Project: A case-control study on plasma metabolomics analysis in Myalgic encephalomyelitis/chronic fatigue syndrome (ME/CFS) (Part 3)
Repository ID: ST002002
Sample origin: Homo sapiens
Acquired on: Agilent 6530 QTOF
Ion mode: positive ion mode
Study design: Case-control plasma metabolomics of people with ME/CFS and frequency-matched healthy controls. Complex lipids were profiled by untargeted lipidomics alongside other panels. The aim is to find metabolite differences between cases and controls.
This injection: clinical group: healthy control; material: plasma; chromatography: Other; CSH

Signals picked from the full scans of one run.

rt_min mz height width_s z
12.09 924.002 3.0e3 11 -
12.09 272.260 2.5e3 4 -
12.09 874.783 2.2e3 10 -
12.10 236.167 2.6e3 9 -
12.10 960.859 2.2e3 10 -
12.10 825.769 3.0e3 12 -
12.10 876.799 2.7e3 13 -
12.10 134.101 2.7e3 7 -
12.10 167.152 2.6e3 7 -
12.11 923.878 4.3e3 8 -
12.11 140.903 2.7e3 7 -
12.11 159.029 2.2e3 6 -
12.11 1030.968 2.1e3 3 -
12.11 177.130 2.1e3 5 -
12.12 852.798 7.2e3 17 -
12.12 1056.979 2.3e3 3 -
12.12 978.935 2.2e3 4 -
12.12 195.122 2.1e3 4 -
12.13 390.285 4.1e3 32 -
12.13 266.240 2.9e3 8 -
12.13 188.053 2.4e3 5 -
12.14 1159.013 2.5e3 13 -
12.14 165.112 2.3e3 7 -
12.14 937.905 2.2e3 5 -
12.15 536.912 2.4e3 15 -
12.15 450.349 2.3e3 4 -
12.15 854.805 2.2e3 9 -
12.15 1074.913 8.4e3 8 1
12.15 252.227 5.1e3 14 -
12.15 315.229 2.9e3 16 -
12.15 350.297 2.2e3 4 -
12.16 1160.008 2.3e3 15 1
12.17 303.305 3.0e3 3 -
12.17 1059.001 2.9e3 3 -
12.17 126.107 2.6e3 5 -
12.18 778.601 4.1e3 10 -
12.18 198.181 2.3e3 9 -
12.19 338.232 2.8e3 10 -
12.20 481.394 2.8e3 9 -
12.20 266.237 2.6e3 3 -
12.20 159.031 2.1e3 11 -
12.21 1163.082 3.0e3 3 1
12.22 506.417 2.7e3 17 -
12.22 134.098 2.4e3 9 -
12.22 329.250 2.4e3 4 -
12.23 778.596 3.8e3 6 -
12.23 518.885 3.5e3 7 -
12.23 465.379 2.7e3 8 -
12.23 1339.003 2.3e3 6 -
12.23 268.258 2.3e3 8 -
12.24 393.287 4.3e3 23 -
12.24 136.067 3.5e3 5 -
12.24 1348.129 3.3e3 13 -
12.24 146.071 2.8e3 14 -
12.24 187.062 2.7e3 9 -
12.24 353.253 2.6e3 5 -
12.24 338.337 2.2e3 5 -
12.24 388.259 2.2e3 5 -
12.25 269.251 3.7e3 11 -
12.25 924.014 3.4e3 31 -
12.25 265.145 2.3e3 4 -
12.25 1192.116 2.7e3 3 -
12.26 1275.089 7.3e3 8 1
12.26 350.309 3.1e3 7 -
12.26 266.242 2.5e3 4 -
12.26 1114.070 2.5e3 2 -
12.26 188.055 2.3e3 12 -
12.27 607.975 3.0e3 34 -
12.28 494.409 3.2e3 16 -
12.29 300.146 4.9e3 20 -
12.29 551.932 4.8e3 9 -
12.29 520.885 3.9e3 22 -
12.29 177.128 2.2e3 11 -
12.29 1278.086 2.1e3 7 -
12.30 548.931 3.6e3 3 -
12.30 230.135 2.2e3 5 -
12.30 566.945 4.7e3 44 -
12.30 465.372 3.2e3 9 -
12.30 265.147 2.5e3 4 -
12.31 1073.017 8.5e3 3 -
12.31 1101.062 8.2e3 4 1
12.31 1072.013 6.8e3 3 -
12.31 1087.041 5.8e3 2 1
12.31 1049.958 5.7e3 3 1
12.31 748.038 3.0e3 28 -
12.31 960.826 2.6e3 8 -
12.32 236.165 2.4e3 15 -
12.32 1503.265 2.2e3 16 1
12.33 535.911 5.9e3 48 -
12.33 523.882 5.5e3 44 -
12.33 533.904 4.8e3 38 -
12.33 138.906 3.9e3 33 -
12.33 481.398 2.7e3 6 -
12.33 159.027 2.6e3 10 -
12.34 353.249 3.9e3 11 -
12.34 1349.134 2.2e3 4 1
12.35 254.242 3.8e3 42 -
12.35 140.130 2.2e3 9 -
12.35 1347.129 2.7e3 17 -
12.36 135.084 7.1e3 51 -
